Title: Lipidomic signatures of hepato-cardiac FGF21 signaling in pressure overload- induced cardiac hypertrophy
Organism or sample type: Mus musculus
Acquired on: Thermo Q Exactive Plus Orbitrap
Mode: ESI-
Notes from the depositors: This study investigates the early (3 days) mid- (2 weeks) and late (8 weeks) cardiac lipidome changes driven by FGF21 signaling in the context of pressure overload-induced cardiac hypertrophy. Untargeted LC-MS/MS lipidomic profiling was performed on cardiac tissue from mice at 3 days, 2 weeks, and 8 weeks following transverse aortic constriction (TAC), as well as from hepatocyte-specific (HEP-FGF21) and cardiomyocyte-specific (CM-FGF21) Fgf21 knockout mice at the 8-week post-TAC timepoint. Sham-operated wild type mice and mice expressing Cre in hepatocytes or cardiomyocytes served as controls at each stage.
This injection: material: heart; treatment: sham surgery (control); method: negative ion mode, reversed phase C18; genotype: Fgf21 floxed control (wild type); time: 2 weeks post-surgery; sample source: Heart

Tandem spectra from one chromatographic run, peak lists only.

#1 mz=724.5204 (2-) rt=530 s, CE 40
724.522 100
304.236 57
303.232 45
305.239 29
437.287 12
438.291 8
140.011 7
196.038 6
260.244 5
322.646 4

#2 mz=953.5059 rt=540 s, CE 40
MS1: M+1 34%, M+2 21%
149.936 100
91.930 78
193.926 76
90.932 62
90.922 48
107.925 30
93.946 21
109.941 19
192.927 12
146.922 11

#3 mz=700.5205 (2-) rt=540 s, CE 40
700.521 100
280.236 84
279.233 57
281.239 40
256.237 6
438.292 5
111.234 4
436.281 4
672.808 4
525.007 4

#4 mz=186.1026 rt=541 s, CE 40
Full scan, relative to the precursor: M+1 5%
186.103 100
170.071 17
145.076 7
99.924 5
116.994 5
166.991 5
97.930 4
113.925 3
158.891 3
125.097 3

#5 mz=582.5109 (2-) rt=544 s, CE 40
536.505 100
280.264 30
237.223 25
196.914 7
746.457 7
937.831 7
484.513 7
470.031 6
269.456 6
111.483 6

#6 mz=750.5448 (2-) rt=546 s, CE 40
750.545 100
329.249 69
690.548 17
438.300 16
303.233 9
241.217 8
255.233 6
304.236 6
140.010 6
420.287 5

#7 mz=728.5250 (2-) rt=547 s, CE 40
279.233 100
728.525 66
269.249 38
140.010 6
466.293 4
1156.347 3
1058.726 3

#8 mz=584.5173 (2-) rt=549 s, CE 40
538.512 100
96.594 26
237.223 13
238.226 12
769.625 11
281.267 10
183.174 9
397.805 9
92.452 8
91.571 8

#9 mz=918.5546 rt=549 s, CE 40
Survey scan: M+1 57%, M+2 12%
115.919 100
158.975 28

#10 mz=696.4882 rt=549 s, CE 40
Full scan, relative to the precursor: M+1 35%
115.919 100
158.975 22
446.237 4
201.806 4
79.077 4
64.890 4
92.119 4
627.806 3

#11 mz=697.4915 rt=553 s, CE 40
115.919 100
158.975 21
116.920 19
99.857 4
159.975 4
99.924 4
403.670 4
116.926 3

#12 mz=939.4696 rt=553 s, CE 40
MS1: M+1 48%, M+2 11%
78.957 100
583.229 43
847.462 24
196.038 22
539.242 14
283.264 13
187.892 13
574.221 11
918.224 11
269.792 10

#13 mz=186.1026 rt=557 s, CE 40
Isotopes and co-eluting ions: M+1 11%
186.103 100
170.072 19
145.075 7
116.994 6
158.892 4
92.994 3
120.990 3
70.059 3
159.004 3

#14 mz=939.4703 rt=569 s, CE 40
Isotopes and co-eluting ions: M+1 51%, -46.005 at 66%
78.958 100
583.234 33
539.244 16
480.308 14
847.461 14
283.265 14
555.238 14
196.037 11
481.312 8
140.010 8

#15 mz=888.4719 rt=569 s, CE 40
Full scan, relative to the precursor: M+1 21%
78.958 100
888.472 39
194.900 39
97.930 23
177.896 21
283.264 20
544.235 19
113.925 14
870.452 14
96.958 13

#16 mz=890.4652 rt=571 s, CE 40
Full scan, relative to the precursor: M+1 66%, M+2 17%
78.957 100
890.466 52
196.894 48
99.924 33
283.265 32
179.891 29
546.230 23
872.456 19
830.422 16
115.919 15

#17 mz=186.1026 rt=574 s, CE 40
186.103 100
170.071 17
145.076 6
99.924 5
116.994 5
166.992 4
142.897 4
141.935 3
111.003 3

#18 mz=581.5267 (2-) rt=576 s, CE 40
535.520 100
658.488 80
645.283 69
338.010 64
496.900 63
816.016 60
94.009 59
652.533 58
94.304 57
309.195 54

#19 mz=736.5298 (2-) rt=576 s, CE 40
303.233 100
736.531 96
450.298 17
196.038 7
259.244 5
807.854 5
362.551 5
140.010 5
193.343 4

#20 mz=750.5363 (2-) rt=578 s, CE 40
750.538 100
302.220 18
283.265 15
301.218 15
284.269 12
255.234 10
303.225 8
329.249 7
330.252 7
256.237 5

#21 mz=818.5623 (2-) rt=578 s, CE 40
818.566 100
327.233 36
310.282 25
328.237 21
309.281 16
329.242 9
283.240 8
140.011 7
283.268 7
1112.299 7

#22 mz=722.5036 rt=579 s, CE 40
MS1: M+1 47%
115.919 100
158.974 25
303.234 11
116.927 4
54.067 3
51.956 3

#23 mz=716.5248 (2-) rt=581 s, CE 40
281.248 100
255.233 57
716.526 57
140.010 5

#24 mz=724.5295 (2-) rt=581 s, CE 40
724.532 100
305.248 86
279.233 62
281.250 20
115.919 18
116.919 10
140.011 9
158.974 8
436.287 7
196.036 6

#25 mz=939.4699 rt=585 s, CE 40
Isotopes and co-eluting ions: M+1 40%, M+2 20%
78.957 100
583.234 49
847.458 24
555.240 20
196.037 15
539.242 14
284.270 13
489.651 13
614.506 10
246.233 10

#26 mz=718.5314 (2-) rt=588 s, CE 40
718.530 100
282.252 71
281.248 60
255.233 47
256.237 46
283.254 26
257.240 14
699.299 5
114.181 5
1094.244 5

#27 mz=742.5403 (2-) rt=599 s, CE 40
281.248 100
742.540 45
279.235 4

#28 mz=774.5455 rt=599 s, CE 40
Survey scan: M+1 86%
329.250 100
78.957 58
327.234 56
774.549 52
68.937 38
462.300 28
464.314 18
283.242 17
437.683 13
140.011 13

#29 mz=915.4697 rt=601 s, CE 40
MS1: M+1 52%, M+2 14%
78.957 100
583.235 37
823.457 19
539.244 13
283.264 13
603.206 12
196.038 11
555.237 10
270.967 8
288.977 7

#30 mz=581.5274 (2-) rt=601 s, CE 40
535.520 100
528.026 47
194.182 47
137.379 43
298.512 42

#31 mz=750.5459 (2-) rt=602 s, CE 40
750.546 100
305.249 49
301.217 42
466.329 12
257.227 9
140.011 7
405.278 6
329.248 5
770.437 4
462.303 4

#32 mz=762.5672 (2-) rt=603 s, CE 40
255.233 100
702.546 79
329.248 15
464.313 4

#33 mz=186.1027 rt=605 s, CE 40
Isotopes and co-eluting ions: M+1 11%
186.103 100
170.071 20
145.076 5
99.924 5
116.994 4
112.042 2
120.130 2

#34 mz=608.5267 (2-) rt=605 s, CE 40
562.522 100
308.295 20
527.794 18
493.347 15
112.752 14
132.321 13
196.535 13
113.894 13

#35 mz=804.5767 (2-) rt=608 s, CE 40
744.557 100
281.248 97
255.233 44
327.234 14
297.279 7
168.042 6
773.805 4
1264.721 4
145.704 4
252.373 4

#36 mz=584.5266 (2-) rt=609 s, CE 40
538.520 100
280.265 28
237.223 21
1146.387 16
1153.135 16
881.324 15
741.277 15
620.091 13
281.499 13
94.939 13

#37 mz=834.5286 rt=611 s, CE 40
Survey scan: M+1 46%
303.233 100
766.542 86
283.265 84
78.957 40
329.798 19
226.168 19
153.200 18
100.071 15

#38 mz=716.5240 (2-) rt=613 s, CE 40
281.248 100
716.527 70
255.234 40
253.218 27
634.388 8
1389.016 8
671.329 7
363.997 7
132.285 6
671.811 6

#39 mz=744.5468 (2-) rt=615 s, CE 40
744.548 100
281.248 81
282.252 77
283.254 36
1153.857 6
1411.723 5
140.010 5
307.264 4
602.067 4
471.481 4

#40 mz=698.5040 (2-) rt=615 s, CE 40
115.919 100
158.975 32
279.233 8
99.924 7
1067.867 5
160.065 4
116.928 4
98.760 3

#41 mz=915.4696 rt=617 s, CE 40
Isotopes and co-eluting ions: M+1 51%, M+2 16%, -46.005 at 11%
78.957 100
583.233 45
539.245 19
823.456 19
603.199 15
196.038 15
555.239 11
283.265 9
270.966 7
481.313 7

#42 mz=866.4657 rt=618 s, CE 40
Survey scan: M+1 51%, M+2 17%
78.957 100
866.466 68
196.895 46
99.924 34
283.263 32
179.891 30
848.462 26
115.919 21
806.425 21
152.995 20

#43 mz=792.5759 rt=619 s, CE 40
329.249 100
283.264 55
78.957 20
480.310 8
140.011 8
303.233 7
255.233 7
732.556 5
309.280 5
285.258 3

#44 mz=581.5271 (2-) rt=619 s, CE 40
535.522 100
844.595 59
299.899 53
322.212 53
918.392 49
315.057 45
81.251 44
186.650 43
192.162 42
83.722 41

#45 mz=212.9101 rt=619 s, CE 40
118.923 100
212.910 22
192.990 10
68.994 6
164.996 5
116.995 5
144.989 5
112.984 3

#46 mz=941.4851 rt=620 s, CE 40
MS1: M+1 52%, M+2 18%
78.957 100
583.234 39
849.478 19
629.218 17
539.243 16
196.038 11
594.781 8
283.263 8
555.240 7
187.892 7

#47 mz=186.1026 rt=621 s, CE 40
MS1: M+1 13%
186.103 100
170.071 19
115.919 15
99.924 6
116.994 4
145.076 3
158.892 3
100.924 2
127.888 2

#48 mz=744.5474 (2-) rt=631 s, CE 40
744.548 100
280.236 69
279.232 55
281.239 31
284.268 29
283.264 23
285.271 11
140.011 6
481.312 3
482.313 2

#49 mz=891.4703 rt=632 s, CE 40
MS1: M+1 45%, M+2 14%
78.958 100
583.234 41
799.455 21
539.243 15
579.200 12
555.241 10
196.039 9
891.473 6
194.021 6
155.902 6

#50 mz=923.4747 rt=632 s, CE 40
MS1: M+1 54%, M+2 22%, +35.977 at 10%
78.958 100
567.236 53
539.245 29
831.471 24
523.246 22
521.236 14
519.222 10
187.893 9
214.941 9
497.658 8

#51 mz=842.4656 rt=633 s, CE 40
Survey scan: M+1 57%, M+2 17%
78.957 100
842.462 96
279.234 37
99.924 33
196.895 27
283.265 26
782.430 26
115.920 25
179.892 23
774.553 15

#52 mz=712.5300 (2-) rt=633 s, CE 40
279.233 100
712.532 54
450.301 6
282.576 4
140.011 4
433.746 4
1196.292 4
145.557 4
448.422 4
477.720 3

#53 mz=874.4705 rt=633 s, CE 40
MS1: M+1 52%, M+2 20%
78.957 100
196.895 51
874.469 43
99.924 33
179.891 30
530.235 20
856.454 15
115.919 15
267.270 15
814.426 14

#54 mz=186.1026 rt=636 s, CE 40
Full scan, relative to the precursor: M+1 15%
186.103 100
170.071 18
145.076 5
116.994 5
99.925 4
158.891 3
119.003 2
57.073 2

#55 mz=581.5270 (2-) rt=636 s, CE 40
535.520 100
983.274 62
297.293 49
623.912 48
453.866 47
282.786 44
120.649 42
212.143 42
474.068 41
179.432 41

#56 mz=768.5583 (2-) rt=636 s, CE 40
768.554 100
307.264 58
309.280 52
279.233 34
281.249 24
304.237 10
303.232 9
284.267 7
196.037 7
140.011 5

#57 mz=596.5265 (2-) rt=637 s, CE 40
550.520 100
294.280 22
251.239 11
462.897 8
1045.403 8
107.262 8
383.885 8
243.928 8
268.265 7
124.199 7

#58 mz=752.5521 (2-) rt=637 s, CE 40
752.553 100
332.268 50
331.265 30
333.272 27
437.288 7
140.011 6
436.283 4
896.882 4
155.624 4
1393.716 4

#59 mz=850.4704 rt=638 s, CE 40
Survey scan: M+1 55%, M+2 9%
78.957 100
850.474 56
196.894 40
99.925 31
179.891 22
115.920 21
790.429 19
331.265 15
573.584 15
141.959 15

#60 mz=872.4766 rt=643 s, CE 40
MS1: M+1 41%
78.958 100
872.477 38
194.900 32
528.242 23
177.897 21
97.930 19
812.435 18
113.925 13
96.958 13
403.261 11

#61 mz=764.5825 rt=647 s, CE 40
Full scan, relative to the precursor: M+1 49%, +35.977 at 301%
255.233 100
704.563 54
78.957 12
466.332 5
704.675 5

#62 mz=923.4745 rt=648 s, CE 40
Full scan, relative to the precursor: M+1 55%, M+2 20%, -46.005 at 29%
78.957 100
567.238 57
539.243 30
523.247 20
831.463 18
521.233 14
187.892 12
464.316 10
155.902 9
139.907 8

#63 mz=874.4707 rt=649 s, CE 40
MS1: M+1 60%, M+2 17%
78.957 100
196.894 50
874.472 45
179.891 31
99.924 28
530.235 26
856.459 20
814.422 19
267.269 15
115.919 15

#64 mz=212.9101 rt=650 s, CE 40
118.923 100
212.911 28
192.990 9
164.996 6
144.990 5
112.984 5
116.995 5
173.001 4
68.994 3
152.995 3

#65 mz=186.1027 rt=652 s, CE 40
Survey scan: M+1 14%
186.103 100
170.072 21
115.919 14
99.924 8
145.076 5
116.994 3
127.888 3
142.897 3
158.892 3
92.994 2

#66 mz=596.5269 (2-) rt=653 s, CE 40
550.518 100
119.517 27
184.296 27
150.014 26
257.268 26
144.443 23

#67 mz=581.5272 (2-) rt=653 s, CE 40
535.522 100
961.539 80
692.639 75
347.273 71
806.678 70
165.907 65
786.402 65
152.374 62
94.391 61
320.907 61

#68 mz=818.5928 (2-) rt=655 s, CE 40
758.573 100
281.248 74
269.249 30
267.234 13
295.265 11
255.233 5
818.581 5
224.069 4
1258.769 4
706.740 3

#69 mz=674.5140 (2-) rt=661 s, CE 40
255.233 100
674.515 46
436.286 7
418.269 3

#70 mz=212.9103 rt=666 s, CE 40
118.923 100
212.911 28
192.990 10
144.989 5
68.994 5
112.984 4
116.994 4
164.996 4
173.001 3

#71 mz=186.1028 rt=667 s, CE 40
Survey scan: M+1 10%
186.103 100
170.072 19
115.919 18
99.924 16
127.888 7
158.892 4
101.923 4
116.995 4
145.076 4
111.893 2

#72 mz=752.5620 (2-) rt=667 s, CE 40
752.561 100
331.265 97
438.299 13
420.289 6
140.011 6

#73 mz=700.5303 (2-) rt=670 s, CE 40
281.248 100
700.530 72
255.233 57
436.283 7
140.010 4
196.037 4
462.299 3

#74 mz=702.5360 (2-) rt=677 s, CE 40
702.537 100
282.252 69
281.249 51
283.255 36
256.236 20
255.232 16
257.240 7
140.010 5
437.282 5
438.292 4

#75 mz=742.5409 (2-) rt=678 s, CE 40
279.233 100
742.540 69
283.264 31
1325.502 5
790.739 4
480.302 4
1257.954 4
1331.625 4
115.920 4
474.392 4

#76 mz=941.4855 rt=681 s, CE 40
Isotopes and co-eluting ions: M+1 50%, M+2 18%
78.957 100
583.236 42
539.243 15
849.479 15
196.038 14
555.240 14
283.265 13
480.310 8
305.330 6
284.266 6

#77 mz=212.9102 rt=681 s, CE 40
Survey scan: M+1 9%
118.923 100
212.910 24
192.990 10
144.990 5
68.994 4
112.984 4
116.995 4
164.995 4
152.995 3

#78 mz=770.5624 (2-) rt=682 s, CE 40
770.564 100
306.252 61
305.248 48
307.253 29
284.267 27
283.263 22
285.270 12
279.233 8
140.010 5
675.611 5

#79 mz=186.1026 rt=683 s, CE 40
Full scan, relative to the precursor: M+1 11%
186.103 100
115.919 25
170.072 21
99.924 12
116.994 5
145.076 4
92.994 4
127.888 3
97.930 3
142.898 3

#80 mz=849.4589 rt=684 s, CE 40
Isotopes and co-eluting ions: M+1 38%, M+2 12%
78.957 100
539.206 50
757.454 39
511.213 16
170.889 12
493.201 12
281.249 10
790.983 9
497.356 9
536.718 9

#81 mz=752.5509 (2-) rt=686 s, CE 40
752.554 100
304.236 40
303.233 29
305.239 21
331.264 10
140.010 7
465.315 6
466.320 5
447.309 3
1449.960 3

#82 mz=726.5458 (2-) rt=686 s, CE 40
281.248 100
726.547 61
462.297 6
279.231 5
444.290 4

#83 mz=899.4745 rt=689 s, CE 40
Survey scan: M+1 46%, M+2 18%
78.957 100
567.237 64
539.241 33
807.463 24
523.248 22
521.234 13
187.892 12
464.320 8
139.907 8
155.902 7

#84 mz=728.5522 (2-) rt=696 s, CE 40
728.552 100
281.248 85
282.252 84
283.255 37
463.303 6
196.038 5
106.944 5
221.000 4
740.912 4
219.442 4

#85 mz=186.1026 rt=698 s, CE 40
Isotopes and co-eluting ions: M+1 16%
186.103 100
170.071 18
116.994 6
115.919 5
145.076 5
99.924 3
70.061 3
117.031 2
166.991 2
160.202 2

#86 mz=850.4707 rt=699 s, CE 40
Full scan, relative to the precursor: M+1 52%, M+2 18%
78.957 100
850.470 69
196.894 57
179.891 43
99.924 33
790.425 28
267.270 24
530.233 20
832.463 19
115.919 18

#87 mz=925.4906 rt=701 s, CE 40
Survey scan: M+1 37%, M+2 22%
78.957 100
567.239 71
833.481 22
523.247 21
539.243 14
187.893 13
139.907 12
214.940 11
310.991 9
155.902 9

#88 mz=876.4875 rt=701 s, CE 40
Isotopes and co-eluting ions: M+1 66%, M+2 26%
78.957 100
876.486 48
196.894 29
116.927 27
99.924 21
179.892 18
858.479 16
115.919 13
816.443 12
114.948 9

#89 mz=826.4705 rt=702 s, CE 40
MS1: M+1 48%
826.473 100
78.958 74
281.249 37
196.894 36
99.924 26
115.920 26
766.430 22
265.253 20
179.892 19
141.959 15

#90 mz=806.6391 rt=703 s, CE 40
255.233 100
78.957 74
746.588 61
283.264 36
168.043 15
80.962 13
745.616 6
744.622 4
170.047 4
433.816 3

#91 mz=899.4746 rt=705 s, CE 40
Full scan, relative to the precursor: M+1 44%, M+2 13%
78.957 100
567.238 64
523.247 22
539.246 22
807.467 18
187.892 13
521.235 12
519.212 8
155.901 8
889.347 7

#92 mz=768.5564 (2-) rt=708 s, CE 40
305.248 100
768.556 72
283.264 45
140.010 7
480.309 6
1089.047 4
115.920 4
220.384 4
394.263 3
362.769 3

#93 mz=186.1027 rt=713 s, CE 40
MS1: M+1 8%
186.103 100
170.071 18
99.924 10
115.919 7
127.888 4
145.076 3
69.965 3
166.991 3
111.893 3
116.994 2

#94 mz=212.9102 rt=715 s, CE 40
118.923 100
212.910 22
192.991 12
68.994 6
173.002 5
144.990 5
112.984 5
116.994 4
172.985 4
164.996 3

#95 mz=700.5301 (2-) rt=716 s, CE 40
281.248 100
700.531 72
253.217 20
255.232 17
436.285 6
140.011 4
426.983 4
1128.553 4
1054.905 4
455.411 4

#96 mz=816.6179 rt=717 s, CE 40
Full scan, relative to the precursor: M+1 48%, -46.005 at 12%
279.233 100
756.594 58
770.616 53
71.012 22
89.023 17
101.023 11
78.958 11
59.012 11
590.554 10
179.055 6

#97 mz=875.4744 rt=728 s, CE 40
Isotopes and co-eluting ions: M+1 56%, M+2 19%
78.957 100
567.237 53
783.462 31
539.247 18
523.244 15
187.893 14
555.241 9
170.889 7
116.927 6

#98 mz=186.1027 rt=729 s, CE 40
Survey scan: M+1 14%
186.103 100
170.071 18
145.076 5
99.924 4
70.061 3
158.892 3
116.994 2
142.897 2
93.111 2
166.993 2

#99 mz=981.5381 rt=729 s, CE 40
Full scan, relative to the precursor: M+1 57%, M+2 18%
149.936 100
91.930 78
90.932 73
193.926 60
90.922 44
107.925 37
109.940 27
108.933 19
89.924 16
93.945 15

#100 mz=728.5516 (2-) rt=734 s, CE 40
728.553 100
280.236 81
279.233 67
281.240 36
465.318 5
196.037 5
466.320 4
282.251 3
464.310 3
140.010 3

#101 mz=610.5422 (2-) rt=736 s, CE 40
564.537 100
308.296 24
96.594 14
457.925 10
906.537 9
507.699 8
258.415 8
515.180 8
117.168 7

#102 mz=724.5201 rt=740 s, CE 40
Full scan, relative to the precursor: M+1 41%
115.919 100
158.975 27
116.928 3
262.286 3

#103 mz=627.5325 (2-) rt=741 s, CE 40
836.167 100
470.069 89
362.990 88
676.327 80
306.244 79
105.494 78
759.250 74
123.946 73

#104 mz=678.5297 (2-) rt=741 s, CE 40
112.984 100
781.946 5
1200.431 5
1169.455 5
96.784 5
186.109 5
246.710 4
221.414 4
96.594 4
378.204 4

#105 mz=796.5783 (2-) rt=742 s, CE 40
796.570 100
332.268 50
331.265 36
283.265 31
284.268 24
333.272 23
285.270 9
168.042 8
785.251 5
140.010 5

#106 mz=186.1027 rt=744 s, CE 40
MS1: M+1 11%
186.103 100
170.071 21
145.076 6
116.994 4
115.919 4
99.924 2
97.930 2
127.888 2
125.095 2
129.005 2

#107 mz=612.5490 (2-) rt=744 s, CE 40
566.543 100
309.301 13
626.288 12
172.512 10
96.489 10
88.738 9
86.313 9
95.276 9

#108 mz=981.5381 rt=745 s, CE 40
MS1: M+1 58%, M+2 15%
149.936 100
91.930 82
90.932 72
193.926 50
90.922 48
107.925 30
93.946 17
192.928 16
109.941 14
89.924 13

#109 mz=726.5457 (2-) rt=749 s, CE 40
279.233 100
726.546 62
115.919 14
281.248 9
464.313 8
116.920 7
117.917 5
158.974 4
140.010 4
159.975 3

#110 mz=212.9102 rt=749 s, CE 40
118.923 100
212.911 23
192.990 13
68.994 6
164.995 6
112.984 4
144.990 3
116.994 3
173.001 3

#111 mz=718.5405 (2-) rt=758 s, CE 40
255.233 100
718.542 55
283.264 36
140.010 5

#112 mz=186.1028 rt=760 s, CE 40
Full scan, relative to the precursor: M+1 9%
186.103 100
170.071 18
115.919 17
99.924 10
116.995 5
145.076 5
127.888 5
101.923 3
61.987 3
111.893 3

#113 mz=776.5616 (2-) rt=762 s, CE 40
776.562 100
301.217 51
329.248 22
492.347 10
257.228 8
140.010 8
1405.561 5
273.465 4
479.720 4
196.038 4

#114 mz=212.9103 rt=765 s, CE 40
118.923 100
212.911 26
192.990 8
68.994 5
164.996 5
116.994 3

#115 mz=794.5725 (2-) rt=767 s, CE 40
794.572 100
331.265 72
283.264 45
303.234 17
619.338 6
140.010 6
431.590 6
166.661 5
192.970 5
177.582 5

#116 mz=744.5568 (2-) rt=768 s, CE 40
744.555 100
281.248 99
309.280 89
255.233 42
283.264 37
140.011 11
196.038 5
1071.730 4
1064.917 4
1072.824 4

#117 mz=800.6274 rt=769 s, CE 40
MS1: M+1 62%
754.626 100
89.023 41
71.012 39
101.023 32
119.033 18
59.012 17
113.023 15
179.055 13
633.000 12
398.876 12

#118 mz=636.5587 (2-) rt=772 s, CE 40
590.554 100
336.327 29
235.206 9
293.285 9
349.141 7
326.981 6
107.289 6
99.925 6
185.192 6
130.876 5
